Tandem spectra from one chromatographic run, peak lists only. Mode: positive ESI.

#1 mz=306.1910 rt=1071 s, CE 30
# large [>25%]
98.877; 67.082

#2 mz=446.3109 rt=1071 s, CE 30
# large [>25%]
102.128; 88.112
# small [<25%]
403.728; 245.604; 184.307

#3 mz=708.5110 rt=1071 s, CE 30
# large [>25%]
663.462; 607.389; 551.329; 495.263
# small [<25%]
552.331; 439.202; 261.827; 183.146

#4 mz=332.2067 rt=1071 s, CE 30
# large [>25%]
208.783; 197.890; 75.961; 52.048

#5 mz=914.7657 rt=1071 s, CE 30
# large [>25%]
376.457; 173.082; 170.989; 113.060

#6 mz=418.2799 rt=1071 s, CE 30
# large [>25%]
321.640; 239.089; 88.112; 69.509; 59.060

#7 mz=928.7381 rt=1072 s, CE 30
# large [>25%]
481.473; 97.283

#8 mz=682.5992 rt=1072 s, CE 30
# large [>25%]
602.127; 552.948; 509.168; 492.007; 390.954; 107.999

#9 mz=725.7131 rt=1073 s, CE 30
# large [>25%]
334.818; 300.213; 275.804; 104.949; 88.112

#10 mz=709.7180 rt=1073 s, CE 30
# large [>25%]
664.457; 608.398; 552.332; 551.333; 102.128

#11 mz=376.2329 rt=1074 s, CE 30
# large [>25%]
315.846; 99.044; 88.112; 83.116

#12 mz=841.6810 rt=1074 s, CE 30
# large [>25%]
410.715; 322.109; 250.810; 184.073; 121.101; 120.851

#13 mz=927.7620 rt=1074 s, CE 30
# large [>25%]
572.037; 354.440; 114.737

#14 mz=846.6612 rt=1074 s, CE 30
# large [>25%]
184.073
# small [<25%]
185.077

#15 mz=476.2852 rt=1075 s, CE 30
# large [>25%]
264.665; 163.693; 102.127; 92.637; 91.077; 88.112; 70.813; 57.139

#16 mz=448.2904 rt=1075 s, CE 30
# large [>25%]
88.112
# small [<25%]
68.327; 59.060; 58.087

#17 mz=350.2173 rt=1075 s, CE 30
# large [>25%]
194.249; 84.581; 66.866; 62.938; 50.898

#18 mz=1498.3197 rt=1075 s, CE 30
# large [>25%]
250.528; 184.073; 174.851; 161.701; 151.237

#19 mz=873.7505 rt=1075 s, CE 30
# large [>25%]
630.618; 250.253
# small [<25%]
648.629; 631.805; 618.617; 268.264; 238.254; 184.073; 95.087

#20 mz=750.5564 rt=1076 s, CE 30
# large [>25%]
88.112
# small [<25%]
456.201; 409.267; 150.988

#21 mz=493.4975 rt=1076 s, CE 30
# large [>25%]
102.128; 97.101; 83.085; 59.060; 57.070

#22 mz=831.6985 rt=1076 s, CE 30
# large [>25%]
184.073
# small [<25%]
274.189; 251.256; 250.254

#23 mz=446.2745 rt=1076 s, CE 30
# large [>25%]
102.128; 88.112
# small [<25%]
372.604; 237.063; 84.569; 68.414

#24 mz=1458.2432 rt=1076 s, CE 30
# large [>25%]
756.254; 647.594; 492.854; 234.906; 184.074

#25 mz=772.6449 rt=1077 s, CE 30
# large [>25%]
184.073
# small [<25%]
664.267; 401.855; 279.928; 262.295

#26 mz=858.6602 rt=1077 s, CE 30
# large [>25%]
808.588; 406.007; 263.814; 184.073; 135.118; 123.117; 109.102; 95.086

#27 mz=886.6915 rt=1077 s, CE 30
# large [>25%]
317.301; 174.399; 130.454; 113.060; 104.610

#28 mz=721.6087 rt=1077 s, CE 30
# large [>25%]
301.251; 292.437; 287.905; 130.893; 97.320; 89.592; 81.340

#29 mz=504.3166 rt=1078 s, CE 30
# large [>25%]
365.782; 202.148; 179.227; 102.127; 88.112; 72.891; 59.060

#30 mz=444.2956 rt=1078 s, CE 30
# large [>25%]
367.916; 123.662; 95.429; 88.112; 59.060; 54.581
# small [<25%]
203.728

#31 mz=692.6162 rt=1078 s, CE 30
# large [>25%]
692.619
# small [<25%]
249.627; 143.870; 130.889; 102.503

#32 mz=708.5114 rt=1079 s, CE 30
# large [>25%]
663.459; 607.394; 551.329; 495.263
# small [<25%]
608.399; 409.328; 234.220; 143.870

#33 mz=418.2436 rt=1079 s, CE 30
# large [>25%]
362.413; 175.014; 88.112; 74.096; 59.060

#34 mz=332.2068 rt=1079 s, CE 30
# large [>25%]
327.705; 312.695; 306.877; 303.347; 300.077; 263.022; 242.168; 234.945; 228.280; 207.013; 197.062; 188.078; 184.797; 169.086; 167.929; 155.803; 152.135; 146.057; 138.165; 104.863; 88.112; 77.108; 72.946; 63.911; 61.937; 60.081; 59.920; 54.957

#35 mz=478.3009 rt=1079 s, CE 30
# large [>25%]
88.112
# small [<25%]
97.064; 59.060

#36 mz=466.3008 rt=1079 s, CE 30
# large [>25%]
347.112; 260.152; 99.044; 97.065; 88.112; 59.060

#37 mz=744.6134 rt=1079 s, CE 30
# large [>25%]
605.572; 244.764; 184.073; 177.111; 133.086; 124.871; 113.995; 89.060; 85.101

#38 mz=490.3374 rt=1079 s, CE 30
# large [>25%]
88.112; 59.060
# small [<25%]
369.737; 67.459; 67.423; 53.221

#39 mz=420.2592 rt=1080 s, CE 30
# large [>25%]
109.065; 97.065; 88.112; 59.060

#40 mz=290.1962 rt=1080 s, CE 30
# large [>25%]
205.987; 187.978; 169.085

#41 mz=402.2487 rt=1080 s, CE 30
# large [>25%]
313.555; 135.796; 102.128; 88.112; 62.339; 58.034; 51.472

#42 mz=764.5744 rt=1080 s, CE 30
# large [>25%]
102.128
# small [<25%]
472.704; 454.389; 184.072

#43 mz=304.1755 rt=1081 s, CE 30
# large [>25%]
248.117; 231.410; 204.460; 164.323; 104.533; 78.102; 73.866; 73.029; 65.433; 55.560

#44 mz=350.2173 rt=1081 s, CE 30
# large [>25%]
296.980; 216.376; 74.970

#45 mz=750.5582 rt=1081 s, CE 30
# large [>25%]
88.112
# small [<25%]
705.495; 650.570; 601.753; 523.388; 209.999

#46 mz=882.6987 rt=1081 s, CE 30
# large [>25%]
882.699
# small [<25%]
754.992; 726.573; 350.341; 184.073; 162.852; 156.046; 135.113; 122.041; 98.078

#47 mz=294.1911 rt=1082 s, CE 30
# large [>25%]
255.223; 221.117; 91.977; 88.885; 60.924

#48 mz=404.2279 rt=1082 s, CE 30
# large [>25%]
293.300; 88.112; 59.902; 59.060

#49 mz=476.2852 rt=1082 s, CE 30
# large [>25%]
367.359; 355.674; 331.410; 312.980; 158.086; 153.907; 88.112; 74.097; 59.060

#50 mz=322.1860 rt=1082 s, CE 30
# large [>25%]
63.592; 57.122; 54.985; 53.029

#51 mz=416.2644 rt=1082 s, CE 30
# large [>25%]
119.085; 88.112; 59.060
# small [<25%]
82.903

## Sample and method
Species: Caenorhabditis elegans
Acquired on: Thermo Orbitrap ID-X Tribrid
Study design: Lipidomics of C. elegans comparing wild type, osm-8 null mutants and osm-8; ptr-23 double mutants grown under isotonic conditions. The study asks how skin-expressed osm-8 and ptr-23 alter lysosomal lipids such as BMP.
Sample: time: day 1 adult; material: whole worms (day 1 adults); genotype: wild type; method: positive mode lipidomics, C18; medium: NGM plates with OP50, 51 mM NaCl
Dataset: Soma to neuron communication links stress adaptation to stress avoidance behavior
